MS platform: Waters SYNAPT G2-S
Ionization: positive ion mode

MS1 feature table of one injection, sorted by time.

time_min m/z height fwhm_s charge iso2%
13.98 129.9336 2.1e2 15 - -
13.98 464.7432 1.7e2 10 - -
14.00 223.8707 9.9e2 6 - -
14.00 247.8912 7.3e2 24 - -
14.00 185.8922 6.8e2 6 - -
14.00 174.8761 6.5e2 13 - -
14.00 279.8615 6.1e2 15 - -
14.00 260.8605 5.7e2 19 - -
14.00 216.8622 4.7e2 19 - -
14.00 362.7922 4.5e2 7 - -
14.00 398.7551 3.8e2 19 - -
14.00 255.8308 3.4e2 8 - -
14.00 171.8730 2.8e2 15 - -
14.00 396.7919 2.7e2 7 - -
14.00 410.7644 2.7e2 10 - -
14.00 92.9002 2.4e2 15 - -
14.00 157.8967 2.1e2 27 - -
14.00 237.8684 2.0e2 14 - -
14.00 435.7379 1.9e2 9 - -
14.02 293.8544 8.4e2 5 - -
14.02 133.9264 8.2e2 15 - -
14.02 412.7613 7.9e2 11 1 -
14.02 379.7812 7.6e2 9 - -
14.02 139.9627 7.1e2 19 - -
14.02 110.9597 6.9e2 28 - -
14.02 142.9596 6.1e2 20 - -
14.02 70.9413 5.5e2 19 - -
14.02 451.7866 4.2e2 11 - -
14.02 235.8713 3.8e2 7 - -
14.02 128.9503 3.6e2 14 - -
14.02 126.9713 3.5e2 16 - -
14.02 140.0672 3.1e2 29 - -
14.02 149.9543 3.0e2 15 - -
14.02 73.9369 2.9e2 16 - -
14.02 232.8636 2.7e2 17 - -
14.02 351.7859 2.6e2 15 - -
14.02 316.7922 2.5e2 13 - -
14.02 225.8869 2.5e2 21 - -
14.02 221.8927 2.4e2 15 - -
14.02 512.6817 2.4e2 11 - -
14.02 525.7133 2.3e2 15 - -
14.02 332.7899 2.2e2 10 - -
14.02 109.9610 2.0e2 12 - -
14.02 156.9658 1.9e2 11 - -
14.02 173.9710 1.3e2 10 - -
14.04 101.9496 1.1e3 6 - -
14.04 158.9476 9.3e2 7 - -
14.04 320.8725 8.4e2 6 - -
14.04 160.9486 6.6e2 10 - -
14.04 411.7545 6.3e2 22 - -
14.04 229.8590 6.2e2 8 - -
14.04 513.8143 5.2e2 8 - -
14.04 219.8966 5.2e2 15 - -
14.04 219.8586 4.8e2 14 - -
14.04 467.8074 4.4e2 11 - -
14.04 142.9764 3.4e2 10 - -
14.04 171.4184 3.3e2 25 - -
14.04 295.8495 3.2e2 14 - -
14.04 142.9662 2.8e2 11 - -
14.04 237.8619 2.8e2 13 - -
14.04 232.9300 2.8e2 7 - -
14.04 97.9581 2.8e2 14 - -
14.04 115.9386 2.6e2 15 - -
14.04 229.8813 2.2e2 35 - -
14.04 496.7093 2.1e2 7 - -
14.04 327.8127 2.1e2 10 - -
14.04 294.8614 1.9e2 19 - -
14.04 413.7591 1.8e2 13 - -
14.04 144.9823 1.8e2 11 - -
14.04 199.8906 1.7e2 16 - -
14.04 171.9921 1.5e2 13 - -
14.04 135.9245 1.2e2 9 - -
14.06 279.8455 8.1e2 7 - -
14.06 330.8128 7.8e2 6 - -
14.06 211.8923 7.3e2 13 - -
14.06 317.7825 7.1e2 6 - -
14.06 239.8871 6.9e2 11 - -
14.06 197.8928 6.4e2 10 - -
14.06 434.7068 6.3e2 7 - -
14.06 114.9559 5.5e2 13 - -
14.06 346.7857 3.9e2 15 - -
14.06 301.8119 3.0e2 8 - -
14.06 170.8658 2.6e2 18 - -
14.06 348.7811 2.1e2 21 - -
14.06 375.7898 2.0e2 8 - -
14.06 289.7868 1.8e2 6 - -
14.06 116.9500 1.8e2 13 - -
14.06 190.8698 1.6e2 15 - -
14.06 226.9090 1.5e2 12 - -
14.06 127.9576 1.5e2 14 - -
14.10 290.8559 9.1e2 38 - -
14.10 124.9553 6.5e2 10 - -
14.10 329.8049 6.2e2 15 - -
14.10 370.8333 6.1e2 9 - -
14.10 189.8640 5.7e2 11 - -
14.10 156.8887 5.5e2 15 - -
14.10 87.9441 4.8e2 16 - -
14.10 150.9132 3.8e2 23 - -
14.10 191.9336 3.8e2 8 - -
14.10 348.8844 3.5e2 38 - -
14.10 245.8776 2.7e2 12 - -
14.10 196.8844 2.6e2 16 - -
14.10 192.9335 2.5e2 14 - -
14.10 409.7580 2.5e2 11 - -
14.10 152.9731 2.4e2 8 - -
14.10 131.9488 1.4e2 11 - -
14.12 293.8515 9.5e2 12 - -
14.12 265.8577 4.3e2 12 - -
14.12 185.9214 2.9e2 11 - -
14.12 116.9258 2.4e2 30 - -
14.12 253.9055 2.3e2 24 - -
14.12 463.7106 1.8e2 7 - -
14.12 291.8530 1.5e2 18 - -
14.14 212.8799 9.1e2 18 - -
14.14 188.9366 3.7e2 12 - -
14.14 223.8691 3.0e2 11 - -
14.16 358.8097 4.8e2 16 - -
14.16 142.9618 3.1e2 14 - -
14.16 187.4037 2.4e2 16 - -
14.16 130.9324 2.0e2 11 - -
14.16 177.1259 1.7e2 11 - -
14.16 511.6746 1.3e2 9 - -
14.16 400.8062 1.2e2 13 - -
14.18 191.9390 1.0e3 13 - -
14.18 114.9702 5.1e2 15 - -
14.18 104.0079 3.8e2 26 - -
14.18 413.2621 2.7e2 28 - -
14.18 267.8969 1.6e2 9 - -
14.18 281.8428 1.2e2 6 - -
14.20 128.9692 5.3e2 8 - -
14.20 192.9282 3.5e2 13 - -
14.20 101.9389 3.0e2 27 - -
14.20 148.9316 2.9e2 10 - -
14.20 308.8564 2.2e2 7 - -
14.20 245.8532 2.1e2 13 - -
14.20 336.8600 1.7e2 10 - -
14.20 596.6376 1.5e2 10 - -
14.20 202.8885 1.4e2 7 - -
14.22 71.9289 7.8e2 35 - -
14.22 171.1478 2.6e2 18 - -
14.22 279.8638 2.5e2 11 - -
14.22 255.8361 2.1e2 6 - -
14.22 334.7821 1.7e2 11 - -
14.22 173.9291 1.6e2 21 - -
14.22 225.8576 1.5e2 5 - -
14.22 390.7817 1.1e2 9 - -
14.22 132.9616 1.1e2 7 - -
14.24 177.9006 2.7e2 20 - -
14.24 402.8048 2.6e2 21 - -
14.24 199.8594 1.9e2 6 - -
14.24 400.7569 1.0e2 8 - -
14.26 291.8602 6.4e2 11 - -
14.26 118.0858 4.1e2 7 - -
14.26 260.8573 2.1e2 18 - -
14.26 292.8560 1.7e2 6 - -
14.26 331.8114 1.7e2 7 - -
14.26 242.8908 1.6e2 9 - -
14.28 102.0127 5.7e2 6 - -
14.28 259.8648 2.1e2 10 2 -
14.28 265.8623 1.9e2 10 - -
14.28 178.9086 1.8e2 16 - -
14.28 161.0962 1.2e2 5 - -
14.30 362.7819 2.5e2 7 - -
14.30 434.7133 2.3e2 10 - -
14.30 209.9325 1.8e2 21 - -
14.30 213.9212 1.7e2 19 - -
14.31 156.9658 2.9e2 12 - -
14.31 192.9381 2.3e2 11 - -
14.31 231.8953 1.7e2 12 - -
14.34 149.9055 5.2e2 34 - -
14.34 138.9621 3.9e2 10 - -
14.34 259.8825 2.3e2 10 - -
14.34 215.8643 2.3e2 24 - -
14.34 295.8304 2.1e2 17 - -
14.34 334.7870 1.5e2 17 - -
14.34 320.8714 1.0e2 10 - -
14.34 855.7359 9.5e1 7 - -
14.36 185.8834 2.4e2 16 - -
14.36 330.8066 2.3e2 6 - -
14.36 145.9538 1.6e2 16 - -
14.36 396.7879 1.2e2 5 - -
14.38 361.7787 1.7e2 14 - -
14.38 209.9425 9.3e1 7 - -
14.40 114.9704 4.2e2 8 - -
14.40 97.9598 3.6e2 18 - -
14.40 185.8935 2.2e2 15 - -
14.40 114.9630 1.9e2 5 - -
14.40 187.1250 1.8e2 32 - -
14.40 197.9056 1.8e2 11 - -
14.40 210.9298 1.7e2 11 - -
14.40 318.7906 1.7e2 7 - -
14.42 263.8634 2.5e2 23 - -
14.42 149.0218 2.5e2 8 - -
14.42 142.9618 1.6e2 9 - -
14.42 169.9124 1.3e2 13 - -
14.44 208.9421 8.9e2 47 - -
14.44 331.8806 2.0e2 17 - -
14.44 165.9201 1.4e2 8 - -
14.44 261.8531 1.3e2 10 - -
14.46 130.0067 1.3e2 11 - -
